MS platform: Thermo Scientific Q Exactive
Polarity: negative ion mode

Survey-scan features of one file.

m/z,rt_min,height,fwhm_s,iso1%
116.934,7.78,7.1e5,71,-
243.081,7.78,6.1e5,26,-
157.123,7.78,5.7e5,324,-
115.040,7.78,4.8e5,114,-
92.034,7.81,5.8e5,26,-
126.905,7.85,2.0e6,81,-
168.066,7.85,1.6e6,20,9
209.949,7.88,1.1e6,19,12
169.834,7.88,5.1e5,25,-
142.051,7.90,1.6e6,13,7
98.061,7.90,6.6e5,12,6
167.836,7.90,5.5e5,26,-
208.934,8.00,7.3e5,57,-
246.056,8.05,8.3e5,50,-
157.036,8.12,5.8e5,9,4
205.098,8.29,1.4e6,9,13
125.900,8.34,1.5e6,25,-
89.024,8.68,6.2e6,45,3
171.114,8.68,2.7e6,10,9
144.103,8.70,5.3e5,15,8
103.040,8.73,1.2e7,12,5
119.947,8.87,5.9e5,135,-
171.114,8.95,1.6e6,12,9
203.082,9.04,2.3e7,13,13
116.050,9.04,6.8e5,9,-
261.041,9.04,6.8e5,14,9
368.161,9.07,4.5e5,10,29
260.059,9.09,8.4e5,14,9
165.069,9.09,7.9e5,17,10
164.071,9.11,2.2e8,17,10
147.045,9.11,8.8e6,17,9
246.075,9.11,1.5e6,23,11
351.132,9.11,9.8e5,13,13
116.928,9.11,7.1e5,55,-
329.151,9.11,7.0e5,11,20
222.030,9.11,6.9e5,17,11
114.936,9.14,1.4e6,57,3
127.897,9.16,5.7e5,44,-
126.905,9.23,1.8e6,20,-
164.139,9.32,8.1e5,13,-
281.099,9.35,7.9e6,21,10
254.080,9.35,5.2e6,11,10
218.206,9.35,8.5e5,10,6
220.107,9.35,8.2e5,22,12
88.040,9.35,6.4e5,7,-
437.214,9.37,6.6e6,7,18
146.082,9.37,9.7e5,18,-
218.205,9.37,6.9e5,10,8
218.000,9.37,6.5e5,11,-
322.077,9.37,5.9e5,23,4
276.062,9.37,5.6e5,10,10
126.905,9.51,1.3e6,11,-
88.040,9.51,6.1e5,6,-
130.135,9.54,3.9e6,8,-
194.046,9.54,4.9e5,11,-
218.103,9.56,8.0e7,22,10
130.087,9.58,4.8e8,15,7
293.176,9.58,1.7e6,25,17
283.164,9.58,1.7e6,14,12
226.075,9.58,1.6e6,17,5
261.182,9.58,1.3e6,11,13
357.109,9.58,7.5e5,15,19
212.090,9.60,2.5e6,21,10
94.980,9.60,2.0e6,63,-
131.084,9.60,1.7e6,14,10
218.205,9.60,5.7e5,10,-
188.046,9.60,4.7e5,15,-
130.134,9.63,6.0e6,8,6
119.017,9.65,2.3e6,63,-
114.936,9.67,7.1e5,13,-
190.037,9.70,5.0e6,52,8
255.233,9.70,5.8e5,193,-
130.135,9.74,3.0e6,7,-
115.040,9.74,5.1e5,32,-
253.033,9.74,5.0e5,46,-
130.040,9.84,1.5e6,6,-
160.061,9.86,1.3e6,10,5
157.098,9.89,5.2e5,13,7
172.958,9.96,5.5e5,34,-
121.029,9.98,2.8e6,432,-
126.905,9.98,1.7e6,23,-
179.038,9.98,9.4e5,163,-
116.035,10.00,4.7e5,10,-
224.165,10.00,4.5e5,32,14
130.040,10.07,7.1e6,7,7
250.111,10.07,1.5e6,14,9
288.076,10.07,1.1e6,18,14
119.947,10.07,5.7e5,11,-
300.168,10.07,5.1e5,13,9
268.122,10.10,3.8e6,14,9
226.075,10.10,3.0e6,14,6
169.098,10.10,2.3e6,10,8
283.164,10.10,1.5e6,11,16
134.865,10.10,9.2e5,18,-
359.150,10.10,5.4e5,12,18
130.087,10.12,5.2e8,14,7
212.090,10.12,2.5e6,19,8
261.182,10.12,1.8e6,11,11
131.084,10.12,1.6e6,15,10
134.866,10.12,6.5e5,17,-
136.863,10.12,4.5e5,18,-
131.138,10.12,4.4e5,10,-
123.902,10.14,4.0e6,93,2
132.867,10.14,1.4e6,21,-
127.897,10.17,5.9e5,32,-
114.936,10.19,9.8e5,34,-
130.135,10.28,2.5e6,9,-
126.905,10.28,1.5e6,20,-
119.947,10.28,5.3e5,69,-
115.040,10.33,5.2e5,122,-
148.044,10.42,2.0e7,20,0
149.047,10.42,1.1e6,20,2
230.047,10.45,5.1e5,35,6
126.905,10.59,1.1e6,13,-
105.989,10.96,4.9e5,84,-
146.966,11.18,4.2e6,29,-
383.122,11.18,7.8e5,13,18
180.066,11.20,3.1e7,29,10
262.070,11.20,9.0e5,27,-
265.044,11.20,5.4e5,16,8
156.991,11.30,4.6e5,77,6
128.035,11.35,6.0e5,21,6
217.003,11.39,9.5e6,44,6
141.017,11.39,9.2e6,112,4
201.025,11.39,3.1e6,44,7
174.992,11.44,1.0e6,49,4
298.160,11.49,7.5e6,8,6
196.061,11.49,5.0e6,8,9
361.156,11.49,2.0e6,8,5
174.104,11.49,7.5e5,8,-
259.057,11.49,6.0e5,7,-
297.157,11.49,5.3e5,8,-
199.969,11.51,6.5e6,8,3
124.007,11.51,1.4e6,7,-
117.068,11.51,5.9e5,4,-
144.030,11.51,5.2e5,11,-
357.109,11.53,2.5e6,11,18
125.900,11.56,1.4e6,18,-
400.112,11.56,1.3e6,13,13
125.899,11.56,1.1e6,18,-
116.071,11.58,2.7e8,13,0
117.075,11.58,1.6e7,13,2
293.176,11.58,1.8e6,18,17
94.980,11.58,1.8e6,28,-
134.894,11.58,1.8e6,27,-
316.117,11.58,1.5e6,7,5
198.075,11.58,1.3e6,16,8
212.059,11.58,6.2e5,13,7
255.132,11.58,4.7e5,10,13
114.936,11.60,1.0e6,36,-
136.891,11.63,5.7e5,27,-
126.905,11.72,2.5e6,40,-
194.906,11.72,6.8e5,27,-
208.934,11.72,4.8e5,21,-
73.029,11.75,4.6e5,113,-
83.025,11.77,8.2e5,139,4
116.112,11.77,7.3e5,10,-
235.953,11.77,6.0e5,21,-
172.958,11.80,4.6e5,28,-
284.145,11.94,9.0e5,16,-
184.995,12.01,8.6e5,8,-
74.999,12.06,1.3e6,7,-
87.027,12.06,6.2e5,7,-
248.072,12.08,1.9e7,34,0
247.068,12.08,1.4e6,34,-
302.155,12.08,1.2e6,21,10
221.053,12.13,6.0e7,26,0
366.150,12.13,2.4e6,22,9
222.046,12.13,1.5e6,29,-
400.112,12.13,9.5e5,24,-
73.029,12.13,4.7e5,15,-
220.049,12.15,5.0e6,28,-
89.024,12.15,1.1e6,156,-
259.076,12.15,4.8e5,31,-
92.063,12.17,1.1e6,15,-
87.027,12.17,9.9e5,7,-
92.006,12.17,7.5e5,13,-
244.974,12.17,6.3e5,14,-
185.156,12.20,2.9e6,15,-
148.052,12.20,1.6e6,19,-
92.006,12.20,1.0e6,12,-
245.221,12.20,9.1e5,15,-
74.044,12.20,6.3e5,17,-
221.159,12.20,5.7e5,21,-
103.022,12.20,5.5e5,21,-
118.082,12.20,4.5e5,15,-
117.038,12.22,2.5e6,19,-
100.030,12.22,2.5e6,19,-
74.999,12.22,1.9e6,17,-
104.034,12.22,1.2e6,12,-
220.948,12.22,6.5e5,21,-
135.048,12.22,6.3e5,19,-
186.080,12.22,6.0e5,19,-
110.045,12.22,4.8e5,18,-
185.076,12.24,2.9e8,19,0
245.097,12.24,1.1e8,18,0
92.034,12.24,7.5e7,21,0
74.024,12.24,3.8e7,19,-
118.041,12.24,3.6e7,19,0
123.048,12.24,3.4e7,19,0
167.065,12.24,3.2e7,19,0
371.159,12.24,3.1e7,18,0
184.073,12.24,2.4e7,19,-
105.038,12.24,2.3e7,19,-
149.055,12.24,2.1e7,19,-
136.051,12.24,8.7e6,19,-
244.094,12.24,8.5e6,18,-
154.062,12.24,6.3e6,21,-
370.156,12.24,4.7e6,18,-
89.043,12.24,4.2e6,21,1
91.031,12.24,3.2e6,18,-
166.062,12.24,2.8e6,19,-
246.101,12.24,2.6e6,18,-
378.142,12.24,2.0e6,28,-
131.044,12.24,1.9e6,19,-
122.045,12.24,1.7e6,19,-
431.181,12.24,8.3e5,17,-
76.039,12.24,6.8e5,19,-
327.100,12.24,6.6e5,26,-
102.046,12.24,4.9e5,18,-
377.146,12.24,4.8e5,28,-
309.132,12.24,4.7e5,18,-
379.145,12.27,1.4e7,28,-
90.019,12.27,5.2e6,21,-
73.020,12.27,1.5e6,19,-
231.081,12.27,1.2e6,18,18
565.229,12.27,1.1e6,26,-
179.056,12.27,6.9e5,18,6
115.040,12.27,5.5e5,18,-
183.069,12.29,1.9e6,21,-
104.034,12.29,1.1e6,8,-
378.149,12.31,3.0e6,28,-
245.218,12.33,5.4e5,12,-
184.997,12.36,1.0e6,4,-
92.062,12.36,6.5e5,10,-
227.087,12.36,5.0e5,40,-
221.157,12.36,4.6e5,10,-
265.083,12.50,9.2e5,9,15
222.135,12.52,6.6e5,26,10
265.083,12.91,8.6e5,21,11
115.051,12.94,9.0e5,7,5
105.989,12.94,5.1e5,104,-
172.958,12.99,5.8e5,75,-
174.992,13.18,7.9e5,94,-
235.953,13.26,7.5e5,68,-
359.125,13.31,5.6e5,11,18
83.025,13.33,7.9e5,144,4
200.054,13.33,7.8e5,27,7
146.966,13.35,2.2e6,73,-
259.091,13.35,1.6e6,21,8
203.028,13.35,1.2e6,21,5
118.051,13.38,3.7e7,23,0
304.134,13.38,1.9e6,20,5
72.009,13.38,8.5e5,34,3
131.035,13.38,6.4e5,20,5
123.902,13.40,2.6e6,46,1
119.054,13.40,1.7e6,23,2
286.124,13.40,1.6e6,10,5
201.025,13.40,1.5e6,76,6
73.029,13.40,5.1e5,166,-
164.039,13.42,2.7e6,16,6
117.019,13.42,9.5e5,10,4
292.016,13.47,1.3e6,21,-
334.063,13.47,5.0e5,21,-
118.010,13.50,4.6e5,9,-
103.004,13.54,1.9e6,11,3
74.024,13.59,6.6e6,16,2
145.062,13.62,9.8e5,13,6
146.046,13.66,1.2e6,10,6
116.934,13.69,6.9e5,93,-
114.936,13.71,1.6e6,90,-
440.132,13.71,1.4e6,9,18
278.000,13.71,9.1e5,40,-
219.562,13.73,1.4e6,9,20
104.035,13.76,1.2e7,16,3
300.193,13.80,5.3e5,17,15
416.145,13.83,4.9e5,17,-
236.953,13.85,3.0e6,18,-
194.906,13.88,1.7e7,18,-
116.928,13.88,1.2e7,30,-
195.906,13.88,2.6e6,18,8
272.883,13.88,2.3e6,16,-
115.921,13.88,1.8e6,20,-
117.929,13.88,1.4e6,30,-
99.926,13.88,1.1e6,28,-
192.911,13.88,9.0e5,18,-
114.934,13.88,6.0e5,30,-
273.883,13.88,4.7e5,10,-
134.895,13.90,7.6e6,26,-
196.885,13.92,5.0e6,10,-
136.891,13.92,2.4e6,26,-
216.909,13.92,1.6e6,10,-
135.895,13.92,8.5e5,27,6
226.830,13.92,7.0e5,11,-
197.885,13.92,5.1e5,9,14
96.960,13.95,9.5e7,8,0
194.927,13.95,3.0e7,8,0
259.839,13.95,8.0e6,7,-
174.937,13.95,3.0e6,8,-
75.008,13.95,2.7e6,174,3
179.882,13.95,1.3e6,7,-
260.839,13.95,9.3e5,7,17
97.959,13.95,7.8e5,8,-
261.835,13.95,5.8e5,7,-
195.927,13.95,5.0e5,7,-
252.915,13.99,1.2e6,10,-
115.040,13.99,6.3e5,151,8
294.831,14.02,1.6e6,10,25
216.854,14.02,1.2e6,6,-
270.925,14.02,4.7e5,6,-
194.906,14.04,1.8e7,7,-
236.953,14.04,3.0e6,6,2
195.906,14.04,2.9e6,7,9
272.883,14.04,2.3e6,6,-
115.921,14.04,1.3e6,6,12
192.911,14.04,8.8e5,7,-
196.902,14.04,5.6e5,6,-
161.913,14.04,4.7e5,9,-
273.883,14.04,4.7e5,4,-
284.099,14.11,8.4e5,6,8
298.114,14.11,5.6e5,6,-
179.056,14.14,4.1e6,9,6
239.077,14.14,3.3e6,9,9
158.970,14.14,7.3e5,6,-
98.972,14.14,6.6e5,30,-
157.053,14.18,8.8e5,6,-
202.012,14.21,5.0e5,18,10
142.975,14.23,5.8e5,16,9
156.991,14.25,1.3e8,16,4
254.968,14.25,4.2e6,11,6
294.903,14.25,2.1e6,11,4
352.945,14.25,2.0e6,10,8
158.939,14.25,1.5e6,13,1
310.934,14.25,1.3e6,10,6
353.149,14.25,1.0e6,11,-
413.170,14.25,9.7e5,13,-
392.880,14.25,7.2e5,10,8
252.892,14.25,5.7e5,13,-
408.911,14.25,5.5e5,9,8
236.861,14.25,4.8e5,24,-
212.957,14.25,4.7e5,13,5
158.970,14.28,1.3e6,14,3
114.980,14.28,9.9e5,18,-
137.996,14.28,5.4e5,18,6
276.972,14.30,8.1e5,20,5
156.928,14.33,1.2e6,6,4
156.928,14.40,8.2e5,7,-
157.053,14.40,6.5e5,16,-
239.016,14.44,2.2e6,28,6
154.062,14.54,2.7e6,28,6
94.980,14.59,2.2e6,44,-
134.895,14.61,8.1e5,20,-
116.928,14.68,5.7e6,7,-
126.905,14.68,4.6e6,28,-
141.070,14.68,2.2e6,4,-
194.906,14.68,1.4e6,11,-
158.939,14.68,1.4e6,6,-
236.953,14.68,7.0e5,8,-
117.929,14.68,6.4e5,7,-
176.983,14.68,5.0e5,13,-
262.955,14.68,4.4e5,8,-
140.963,14.71,4.0e6,8,-
146.966,14.71,1.5e6,7,-
172.958,14.71,1.4e6,6,-
238.994,14.71,8.6e5,11,6
204.970,14.71,7.9e5,11,-
154.947,14.71,6.9e5,6,-
260.998,14.71,5.7e5,14,-
278.986,14.71,4.9e5,10,-
286.974,14.73,7.0e5,10,-
196.994,14.73,7.0e5,7,-
360.989,14.73,5.9e5,11,-
224.165,14.73,4.9e5,8,10
223.125,14.73,4.5e5,6,-
99.006,14.75,7.6e6,38,-
246.981,14.75,4.0e6,14,6
119.017,14.77,1.0e7,14,3
179.038,14.77,7.8e6,14,6
320.997,14.77,1.4e6,18,11
450.980,14.77,9.6e5,15,10
368.977,14.77,8.9e5,12,-
221.030,14.77,7.5e5,8,-
186.038,14.77,4.9e5,12,-
200.054,14.77,4.6e5,17,-
181.009,14.80,1.2e7,51,4
141.070,14.80,9.1e6,10,-
328.984,14.80,3.7e6,18,10
403.000,14.80,1.4e6,19,16
485.003,14.80,1.0e6,15,14
567.006,14.80,6.3e5,21,11
598.954,14.80,4.8e5,11,-
263.012,14.82,1.4e7,44,6
532.982,14.82,1.0e6,17,-
116.972,14.82,9.4e5,14,-
142.996,14.84,7.4e5,28,-
680.958,14.84,6.6e5,15,-
140.998,14.84,6.5e5,10,-
586.974,14.87,7.1e5,15,-
553.988,14.87,5.5e5,17,-
304.851,14.89,1.4e6,11,-
